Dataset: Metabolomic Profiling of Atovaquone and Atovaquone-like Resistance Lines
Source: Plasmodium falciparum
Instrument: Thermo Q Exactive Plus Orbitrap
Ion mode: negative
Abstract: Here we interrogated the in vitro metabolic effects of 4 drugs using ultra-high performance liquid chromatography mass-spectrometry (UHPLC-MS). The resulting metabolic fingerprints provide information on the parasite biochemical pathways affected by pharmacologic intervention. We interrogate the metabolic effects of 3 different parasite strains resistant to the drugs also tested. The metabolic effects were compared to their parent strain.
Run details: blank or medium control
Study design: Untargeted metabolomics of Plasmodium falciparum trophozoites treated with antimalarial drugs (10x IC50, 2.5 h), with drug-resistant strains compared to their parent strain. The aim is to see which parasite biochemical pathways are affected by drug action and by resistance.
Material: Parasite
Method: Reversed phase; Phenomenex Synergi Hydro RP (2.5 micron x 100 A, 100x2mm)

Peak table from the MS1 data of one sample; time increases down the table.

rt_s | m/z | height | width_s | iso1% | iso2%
1114 | 520.376 | 8.1e4 | 7 | - | -
1114 | 307.196 | 7.3e4 | 8 | - | -
1114 | 298.193 | 7.3e4 | 4 | - | -
1114 | 250.145 | 6.6e4 | 24 | - | -
1114 | 366.193 | 6.5e4 | 9 | - | -
1114 | 344.193 | 6.4e4 | 5 | - | -
1114 | 332.164 | 5.8e4 | 14 | - | -
1115 | 580.397 | 1.4e5 | 6 | 38 | -
1115 | 357.276 | 1.2e5 | 9 | - | -
1115 | 575.418 | 8.2e4 | 5 | - | -
1115 | 592.397 | 7.2e4 | 11 | - | -
1115 | 555.366 | 6.7e4 | 13 | - | -
1115 | 568.397 | 6.6e4 | 12 | - | -
1115 | 553.350 | 5.7e4 | 15 | - | -
1115 | 553.386 | 1.6e5 | 6 | 23 | -
1116 | 471.344 | 1.4e5 | 18 | 32 | -
1116 | 593.381 | 1.3e5 | 6 | 33 | -
1116 | 566.381 | 9.0e4 | 12 | 43 | -
1116 | 582.376 | 7.8e4 | 6 | - | -
1116 | 609.413 | 7.6e4 | 7 | - | -
1116 | 636.423 | 7.2e4 | 5 | - | -
1116 | 370.243 | 6.1e4 | 12 | - | -
1116 | 396.112 | 5.4e4 | 5 | - | -
1116 | 360.201 | 5.3e4 | 12 | - | -
1117 | 498.355 | 1.4e5 | 6 | - | -
1117 | 402.212 | 3.9e5 | 8 | 18 | -
1117 | 279.208 | 2.5e5 | 9 | 20 | -
1117 | 341.209 | 2.4e5 | 7 | 19 | -
1117 | 401.215 | 1.9e5 | 8 | - | -
1117 | 290.198 | 1.8e5 | 11 | - | -
1117 | 360.293 | 1.8e5 | 11 | 21 | -
1117 | 384.312 | 1.7e5 | 9 | 23 | -
1117 | 554.381 | 1.1e5 | 19 | 35 | -
1117 | 322.899 | 1.1e5 | 5 | - | -
1117 | 271.155 | 6.9e4 | 8 | - | -
1117 | 254.213 | 5.4e4 | 5 | - | -
1118 | 257.187 | 3.1e5 | 14 | - | -
1118 | 281.187 | 1.4e5 | 15 | - | -
1118 | 355.297 | 6.5e4 | 15 | - | -
1118 | 392.209 | 5.9e4 | 6 | - | -
1118 | 508.339 | 5.8e4 | 6 | - | -
1118 | 301.213 | 3.1e5 | 9 | 16 | -
1118 | 540.402 | 2.2e5 | 12 | 35 | -
1118 | 262.181 | 1.6e5 | 26 | - | -
1118 | 379.224 | 1.2e5 | 8 | - | -
1118 | 388.271 | 1.2e5 | 8 | - | -
1118 | 264.137 | 1.2e5 | 10 | - | -
1118 | 404.242 | 1.1e5 | 5 | - | -
1118 | 468.345 | 1.0e5 | 10 | - | -
1118 | 277.192 | 1.0e5 | 10 | - | -
1118 | 341.986 | 9.2e4 | 5 | - | -
1118 | 595.397 | 9.0e4 | 12 | - | -
1118 | 280.156 | 8.9e4 | 21 | - | -
1118 | 551.371 | 8.1e4 | 12 | - | -
1118 | 565.387 | 7.4e4 | 19 | - | -
1118 | 513.427 | 6.9e4 | 7 | - | -
1119 | 372.276 | 2.3e5 | 5 | 25 | -
1119 | 251.127 | 7.1e4 | 6 | - | -
1119 | 483.417 | 1.4e5 | 5 | - | -
1120 | 441.334 | 3.9e5 | 5 | 24 | -
1120 | 481.402 | 2.6e5 | 7 | 25 | -
1120 | 370.224 | 2.0e5 | 8 | 23 | -
1120 | 356.281 | 1.9e5 | 8 | 20 | -
1120 | 383.292 | 1.8e5 | 8 | - | -
1120 | 426.323 | 1.7e5 | 7 | 28 | -
1120 | 303.193 | 1.5e5 | 12 | - | -
1120 | 390.227 | 1.4e5 | 6 | - | -
1120 | 404.227 | 1.3e5 | 7 | - | -
1120 | 434.311 | 1.3e5 | 7 | - | -
1120 | 354.265 | 1.2e5 | 6 | - | -
1120 | 410.292 | 1.1e5 | 6 | - | -
1120 | 352.250 | 1.0e5 | 5 | - | -
1120 | 422.292 | 1.0e5 | 7 | - | -
1120 | 398.255 | 1.0e5 | 8 | - | -
1120 | 342.265 | 8.8e4 | 6 | - | -
1120 | 382.260 | 8.6e4 | 6 | - | -
1120 | 452.302 | 8.5e4 | 5 | - | -
1120 | 387.177 | 7.7e4 | 6 | - | -
1120 | 261.171 | 7.4e4 | 12 | - | -
1120 | 411.323 | 7.2e4 | 8 | - | -
1120 | 384.276 | 7.2e4 | 6 | - | -
1120 | 403.231 | 7.1e4 | 6 | - | -
1120 | 438.287 | 5.6e4 | 6 | - | -
1120 | 597.413 | 5.6e4 | 13 | - | -
1120 | 428.302 | 5.5e4 | 11 | - | -
1121 | 300.182 | 3.2e5 | 30 | 17 | -
1121 | 526.386 | 3.2e5 | 8 | 28 | -
1121 | 424.307 | 3.0e5 | 6 | 27 | -
1121 | 310.167 | 1.0e5 | 17 | - | -
1121 | 305.098 | 1.0e5 | 8 | - | -
1121 | 457.402 | 9.9e4 | 22 | - | -
1121 | 390.285 | 9.5e4 | 12 | - | -
1121 | 598.444 | 8.9e4 | 5 | - | -
1121 | 440.302 | 8.9e4 | 8 | - | -
1121 | 412.307 | 7.6e4 | 7 | - | -
1121 | 387.250 | 6.9e4 | 23 | - | -
1121 | 255.180 | 6.1e4 | 29 | - | -
1121 | 433.314 | 5.3e4 | 7 | - | -
1121 | 511.375 | 1.9e5 | 34 | - | -
1121 | 442.318 | 1.2e5 | 9 | - | -
1121 | 581.418 | 9.0e4 | 8 | - | -
1121 | 424.355 | 5.8e4 | 9 | - | -
1122 | 269.140 | 1.6e5 | 7 | - | -
1122 | 582.449 | 1.1e5 | 14 | 34 | -
1122 | 471.381 | 6.5e4 | 9 | - | -
1122 | 352.286 | 5.6e4 | 7 | - | -
1122 | 279.161 | 5.5e4 | 7 | - | -
1123 | 510.392 | 2.2e5 | 8 | 28 | -
1123 | 309.171 | 7.0e4 | 8 | - | -
1123 | 408.276 | 6.5e4 | 5 | - | -
1123 | 393.240 | 6.3e4 | 11 | - | -
1123 | 512.379 | 5.7e4 | 29 | - | -
1124 | 371.256 | 3.2e5 | 10 | 23 | -
1124 | 283.239 | 2.7e5 | 8 | 19 | -
1124 | 388.233 | 2.3e5 | 8 | 17 | -
1124 | 319.216 | 2.2e5 | 7 | 20 | -
1124 | 298.166 | 1.8e5 | 12 | - | -
1124 | 293.187 | 1.3e5 | 11 | - | -
1124 | 371.292 | 1.2e5 | 12 | - | -
1124 | 318.184 | 1.2e5 | 10 | - | -
1124 | 387.236 | 1.1e5 | 8 | - | -
1124 | 565.423 | 1.0e5 | 6 | - | -
1124 | 387.323 | 8.8e4 | 8 | - | -
1124 | 293.164 | 7.7e4 | 13 | - | -
1124 | 369.980 | 5.6e4 | 5 | - | -
1124 | 332.271 | 5.5e4 | 6 | - | -
1124 | 461.182 | 1.7e5 | 6 | 26 | -
1124 | 317.208 | 1.4e5 | 8 | - | -
1124 | 427.986 | 1.2e5 | 5 | - | -
1124 | 351.229 | 9.5e4 | 11 | - | -
1124 | 479.386 | 8.6e4 | 6 | - | -
1124 | 345.219 | 6.6e4 | 8 | - | -
1124 | 414.298 | 6.3e4 | 17 | - | -
1124 | 309.182 | 5.3e4 | 7 | - | -
1125 | 406.279 | 1.1e5 | 41 | - | -
1125 | 363.229 | 7.6e4 | 15 | - | -
1125 | 357.313 | 7.6e4 | 15 | - | -
1125 | 297.148 | 5.7e4 | 5 | - | -
1125 | 373.263 | 2.3e5 | 7 | 21 | 32
1125 | 311.234 | 2.1e5 | 30 | - | -
1125 | 310.276 | 2.0e5 | 6 | 21 | -
1125 | 564.439 | 1.1e5 | 8 | 39 | -
1125 | 497.396 | 8.4e4 | 12 | - | -
1126 | 337.287 | 1.7e5 | 7 | 24 | -
1126 | 262.145 | 8.8e4 | 7 | - | -
1126 | 400.282 | 6.0e4 | 6 | - | -
1127 | 347.211 | 8.9e4 | 6 | - | -
1127 | 251.213 | 2.0e5 | 7 | - | -
1127 | 291.185 | 7.1e4 | 14 | - | -
1128 | 252.197 | 2.9e5 | 10 | 20 | -
1128 | 251.096 | 2.0e5 | 5 | - | -
1128 | 255.208 | 1.9e5 | 15 | 15 | -
1128 | 308.260 | 1.4e5 | 6 | - | -
1128 | 467.161 | 1.2e5 | 5 | 25 | -
1128 | 338.198 | 1.2e5 | 27 | - | -
1128 | 271.203 | 1.0e5 | 20 | - | -
1128 | 482.360 | 8.9e4 | 15 | - | -
1128 | 340.286 | 8.9e4 | 10 | - | -
1128 | 483.381 | 5.3e4 | 14 | - | -
1128 | 345.240 | 1.5e5 | 13 | - | -
1128 | 500.371 | 6.0e4 | 9 | - | -
1129 | 362.230 | 7.7e4 | 6 | - | -
1130 | 335.211 | 3.6e5 | 8 | 17 | 33
1130 | 598.444 | 9.1e4 | 6 | - | -
1130 | 348.201 | 3.9e5 | 8 | 12 | 32
1130 | 469.329 | 3.2e5 | 9 | 27 | -
1130 | 485.360 | 3.0e5 | 5 | 27 | -
1130 | 324.179 | 3.0e5 | 6 | 17 | -
1130 | 347.205 | 2.0e5 | 7 | - | -
1130 | 384.240 | 2.0e5 | 18 | - | -
1130 | 524.407 | 1.8e5 | 6 | 31 | -
1130 | 317.200 | 1.7e5 | 8 | 21 | 35
1130 | 541.386 | 1.4e5 | 8 | 30 | -
1130 | 508.376 | 1.4e5 | 8 | 32 | -
1130 | 577.434 | 1.1e5 | 5 | - | -
1130 | 527.407 | 1.0e5 | 8 | - | -
1130 | 720.529 | 9.9e4 | 5 | 38 | -
1130 | 633.460 | 9.1e4 | 5 | - | -
1130 | 459.344 | 8.9e4 | 9 | - | -
1130 | 501.355 | 8.1e4 | 8 | - | -
1130 | 402.286 | 7.4e4 | 8 | - | -
1130 | 609.413 | 7.1e4 | 6 | - | -
1130 | 389.245 | 6.8e4 | 8 | - | -
1130 | 557.381 | 6.7e4 | 6 | - | -
1130 | 278.153 | 6.6e4 | 8 | - | -
1130 | 498.392 | 5.6e4 | 6 | - | -
1131 | 553.386 | 3.2e5 | 5 | 29 | -
1131 | 542.418 | 1.7e5 | 6 | 33 | -
1131 | 301.250 | 1.3e5 | 7 | - | -
1131 | 250.218 | 1.2e5 | 6 | - | -
1131 | 491.311 | 6.1e4 | 7 | - | -
1131 | 594.449 | 5.3e4 | 5 | - | -
1131 | 368.317 | 3.6e5 | 8 | 25 | -
1131 | 318.192 | 1.5e5 | 8 | - | -
1131 | 610.444 | 1.0e5 | 6 | - | -
1131 | 485.324 | 9.3e4 | 7 | - | -
1131 | 645.461 | 6.9e4 | 4 | - | -
1131 | 499.376 | 5.5e4 | 18 | - | -
1132 | 416.227 | 2.5e5 | 6 | 19 | -
1132 | 537.355 | 1.8e5 | 6 | 36 | -
1132 | 415.231 | 1.3e5 | 6 | - | -
1132 | 621.413 | 1.3e5 | 5 | - | -
1132 | 561.402 | 1.2e5 | 8 | 35 | -
1132 | 592.434 | 8.5e4 | 6 | - | -
1132 | 575.369 | 7.1e4 | 5 | - | -
1132 | 526.423 | 6.4e4 | 7 | - | -
1132 | 372.220 | 2.7e5 | 6 | 19 | 19
1132 | 357.276 | 2.5e5 | 8 | 21 | -
1132 | 304.194 | 8.5e4 | 6 | - | -
1132 | 433.314 | 7.8e4 | 6 | - | -
1132 | 569.381 | 7.7e4 | 6 | - | -
1132 | 367.224 | 6.6e4 | 35 | - | -
1132 | 305.201 | 6.4e4 | 6 | - | -
1132 | 346.179 | 6.4e4 | 7 | - | -
1132 | 254.213 | 5.7e4 | 14 | - | -
1133 | 319.216 | 2.3e5 | 6 | 14 | 29
1133 | 392.206 | 2.1e5 | 6 | 20 | -
1133 | 308.187 | 1.5e5 | 13 | - | -
1133 | 315.181 | 8.5e4 | 7 | - | -
1134 | 294.171 | 2.9e5 | 10 | 15 | -
1134 | 267.160 | 2.1e5 | 13 | - | -
1134 | 434.311 | 1.5e5 | 6 | - | -
1134 | 566.418 | 1.0e5 | 12 | - | -
1134 | 335.234 | 9.3e4 | 22 | - | -
1134 | 526.459 | 8.8e4 | 16 | - | -
1134 | 295.155 | 8.3e4 | 6 | - | -
1134 | 325.202 | 6.8e4 | 5 | - | -
1134 | 375.229 | 5.8e4 | 6 | - | -
1134 | 278.213 | 5.4e4 | 7 | - | -
1134 | 634.444 | 5.3e4 | 9 | - | -
1134 | 444.973 | 3.2e5 | 6 | 10 | -
1134 | 555.475 | 6.0e4 | 8 | - | -
1135 | 372.312 | 5.6e4 | 6 | - | -
1135 | 394.294 | 2.0e5 | 7 | 19 | -
1135 | 418.316 | 1.9e5 | 6 | 20 | -
1135 | 373.312 | 1.8e5 | 6 | - | -
1135 | 362.255 | 1.7e5 | 8 | 21 | -
1135 | 471.344 | 1.5e5 | 15 | 29 | -
1135 | 332.244 | 1.5e5 | 7 | - | -
1135 | 346.260 | 1.2e5 | 12 | - | -
1135 | 417.319 | 9.4e4 | 6 | - | -
1135 | 408.279 | 5.4e4 | 5 | - | -
1136 | 395.328 | 3.2e5 | 6 | 25 | -
1136 | 541.459 | 2.2e5 | 5 | 32 | -
1136 | 275.187 | 2.2e5 | 9 | - | -
1136 | 264.137 | 1.6e5 | 6 | - | -
1136 | 424.355 | 6.1e4 | 9 | - | -
1136 | 266.134 | 5.5e4 | 5 | - | -
1137 | 455.313 | 3.7e5 | 7 | 27 | -
1137 | 521.360 | 2.0e5 | 6 | - | -
1137 | 384.312 | 1.5e5 | 14 | - | -
1137 | 577.423 | 1.3e5 | 5 | - | -
1137 | 607.506 | 1.0e5 | 5 | - | -
1137 | 495.381 | 8.0e4 | 8 | - | -
1137 | 593.490 | 6.5e4 | 5 | - | -
1137 | 284.151 | 6.1e4 | 6 | - | -
1138 | 354.265 | 4.0e5 | 6 | 21 | -
1138 | 302.189 | 3.8e5 | 6 | 29 | 34
1138 | 304.213 | 1.5e5 | 8 | - | -
1138 | 301.222 | 1.4e5 | 9 | - | -
1138 | 382.260 | 1.2e5 | 7 | - | -
1138 | 330.184 | 1.1e5 | 6 | - | -
1138 | 483.344 | 1.1e5 | 16 | - | -
1138 | 451.318 | 1.0e5 | 9 | - | -
1138 | 453.334 | 9.8e4 | 15 | - | -
1138 | 535.375 | 7.9e4 | 8 | - | -
1138 | 309.255 | 7.5e4 | 6 | - | -
1138 | 582.412 | 7.3e4 | 15 | - | -
1138 | 551.480 | 7.1e4 | 5 | - | -
1138 | 467.349 | 6.3e4 | 18 | - | -
1138 | 391.274 | 5.7e4 | 6 | - | -
1138 | 332.182 | 5.3e4 | 8 | - | -
1138 | 399.250 | 2.1e5 | 9 | 25 | -
1138 | 426.323 | 1.5e5 | 7 | 30 | -
1138 | 399.194 | 9.1e4 | 6 | - | -
1138 | 359.211 | 9.0e4 | 10 | - | -
1138 | 507.380 | 8.2e4 | 6 | - | -
1138 | 520.376 | 6.7e4 | 7 | - | -
1138 | 481.401 | 6.0e4 | 6 | - | -
1138 | 549.391 | 5.7e4 | 5 | - | -
1138 | 299.187 | 5.4e4 | 12 | - | -
1138 | 567.475 | 5.3e4 | 7 | - | -
1139 | 509.396 | 3.6e5 | 5 | 26 | -
1139 | 323.234 | 2.3e5 | 12 | 22 | -
1139 | 550.386 | 2.1e5 | 10 | 30 | -
1139 | 368.245 | 2.1e5 | 23 | 20 | -
1139 | 521.396 | 1.8e5 | 5 | 28 | -
1139 | 408.312 | 1.7e5 | 6 | 26 | -
1139 | 537.391 | 1.6e5 | 6 | - | -
1139 | 285.219 | 1.5e5 | 29 | - | -
1139 | 381.240 | 1.1e5 | 40 | - | -
1139 | 595.506 | 1.0e5 | 6 | - | -
1139 | 381.313 | 8.4e4 | 21 | - | -
1139 | 649.455 | 7.3e4 | 7 | - | -
1139 | 323.271 | 7.0e4 | 6 | - | -
1139 | 336.180 | 6.8e4 | 8 | - | -
1139 | 385.235 | 6.5e4 | 22 | - | -
1139 | 620.465 | 6.3e4 | 5 | - | -
1139 | 565.423 | 6.3e4 | 8 | - | -
1139 | 440.302 | 6.2e4 | 10 | - | -
1139 | 273.190 | 6.0e4 | 10 | - | -
1139 | 564.401 | 5.9e4 | 16 | - | -
1139 | 385.307 | 4.0e5 | 7 | 22 | -
1139 | 360.201 | 8.1e4 | 9 | - | -
1139 | 410.328 | 6.8e4 | 5 | - | -
1139 | 332.223 | 5.3e4 | 17 | - | -
1140 | 372.239 | 1.8e5 | 32 | 18 | 23
1140 | 525.391 | 1.6e5 | 6 | - | -
1140 | 617.429 | 1.5e5 | 5 | 29 | -
1140 | 320.200 | 1.3e5 | 18 | - | -
1140 | 424.307 | 8.8e4 | 6 | - | -
1140 | 496.365 | 7.8e4 | 5 | - | -
1140 | 329.217 | 7.7e4 | 53 | - | -
1140 | 410.222 | 6.6e4 | 4 | - | -
1140 | 371.263 | 5.7e4 | 9 | - | -
1140 | 439.354 | 5.5e4 | 33 | - | -
1141 | 407.256 | 2.0e5 | 7 | 23 | -
1141 | 506.197 | 1.8e5 | 6 | 25 | -
1141 | 308.235 | 1.1e5 | 6 | - | -
1141 | 420.251 | 1.1e5 | 6 | 35 | -
1141 | 462.298 | 7.0e4 | 5 | - | -
1141 | 629.429 | 6.9e4 | 4 | 41 | -
1141 | 333.177 | 6.5e4 | 10 | - | -
1141 | 335.169 | 5.6e4 | 7 | - | -
1141 | 554.418 | 5.6e4 | 17 | - | -
1141 | 357.240 | 3.4e5 | 13 | 19 | -
1141 | 601.397 | 1.9e5 | 6 | 34 | -
1142 | 314.234 | 3.3e5 | 9 | 20 | -
1142 | 253.145 | 1.8e5 | 6 | - | -
1142 | 456.017 | 9.7e4 | 6 | - | -
1142 | 522.355 | 3.0e5 | 10 | 31 | -
1142 | 380.292 | 8.5e4 | 13 | - | -
1142 | 352.261 | 8.3e4 | 9 | - | -
1142 | 527.390 | 6.2e4 | 13 | - | -
1143 | 355.224 | 3.3e5 | 12 | 18 | -
1143 | 318.229 | 2.3e5 | 9 | 17 | -
1143 | 331.180 | 2.2e5 | 10 | - | -
1143 | 352.250 | 2.2e5 | 8 | - | -
1143 | 444.054 | 2.2e5 | 5 | - | -
1143 | 460.029 | 1.4e5 | 5 | - | -
1143 | 498.100 | 5.9e4 | 3 | - | -
1144 | 592.397 | 1.9e5 | 5 | 32 | -
1144 | 671.440 | 1.2e5 | 5 | 42 | -
1144 | 563.407 | 1.0e5 | 10 | - | -
1144 | 594.412 | 9.5e4 | 10 | - | -
1144 | 583.153 | 6.0e4 | 5 | - | -
1144 | 402.212 | 4.1e5 | 6 | 17 | -
1144 | 335.211 | 2.8e5 | 10 | - | -
1144 | 401.215 | 1.8e5 | 6 | - | -
1144 | 360.259 | 1.8e5 | 12 | - | -
1144 | 366.229 | 1.8e5 | 22 | 22 | -
1144 | 596.428 | 1.7e5 | 7 | 38 | -
1144 | 391.978 | 1.7e5 | 6 | - | -
1144 | 579.402 | 1.6e5 | 14 | - | -
1144 | 595.397 | 8.9e4 | 6 | - | -
1144 | 380.208 | 7.5e4 | 22 | - | -
1144 | 315.193 | 7.3e4 | 6 | - | -
1144 | 393.975 | 6.6e4 | 5 | - | -
1144 | 593.381 | 6.5e4 | 4 | - | -
1144 | 577.386 | 6.1e4 | 9 | - | -
1144 | 589.386 | 6.0e4 | 3 | - | -
1144 | 258.052 | 5.9e4 | 7 | - | -
1144 | 567.402 | 5.8e4 | 22 | - | -
1145 | 309.171 | 2.4e5 | 9 | 20 | -
1145 | 378.190 | 1.3e5 | 6 | - | -
1145 | 362.217 | 1.1e5 | 10 | - | -
1145 | 590.370 | 8.8e4 | 5 | - | -
1145 | 279.160 | 8.6e4 | 6 | - | -
1145 | 358.204 | 7.7e4 | 5 | - | -
1145 | 606.412 | 7.6e4 | 6 | - | -
1145 | 308.223 | 7.3e4 | 17 | - | -
1145 | 346.203 | 6.4e4 | 9 | - | -
1145 | 366.276 | 5.9e4 | 8 | - | -
1145 | 311.975 | 2.4e5 | 5 | - | -
1145 | 318.192 | 1.9e5 | 6 | - | -
1145 | 510.391 | 1.4e5 | 7 | 28 | -
1145 | 258.207 | 1.2e5 | 8 | - | -
1145 | 484.412 | 1.0e5 | 6 | - | -
1145 | 593.418 | 9.9e4 | 10 | - | -
1145 | 337.208 | 8.7e4 | 9 | - | -
1145 | 251.177 | 8.1e4 | 7 | - | -
1146 | 645.460 | 3.4e5 | 5 | 41 | -
1146 | 371.292 | 3.3e5 | 6 | 24 | -
1146 | 278.176 | 2.9e5 | 16 | 19 | -
1146 | 313.250 | 2.2e5 | 6 | - | -
1146 | 373.312 | 1.6e5 | 7 | - | -
1146 | 346.224 | 1.5e5 | 8 | - | -
1146 | 349.226 | 1.5e5 | 6 | - | -
1146 | 372.220 | 9.5e4 | 6 | - | -
1146 | 399.201 | 9.4e4 | 5 | - | -
1146 | 612.533 | 6.8e4 | 6 | - | -
1146 | 375.179 | 6.4e4 | 5 | - | -
1146 | 398.204 | 5.7e4 | 3 | - | -
1146 | 556.433 | 5.3e4 | 5 | - | -
1146 | 319.216 | 3.8e5 | 6 | 16 | 32
1146 | 384.243 | 3.7e5 | 5 | 23 | 32
1146 | 423.323 | 3.2e5 | 12 | 27 | -
1146 | 596.538 | 2.0e5 | 5 | 35 | -
1146 | 642.449 | 1.5e5 | 5 | 40 | -
1146 | 659.476 | 1.1e5 | 5 | - | -
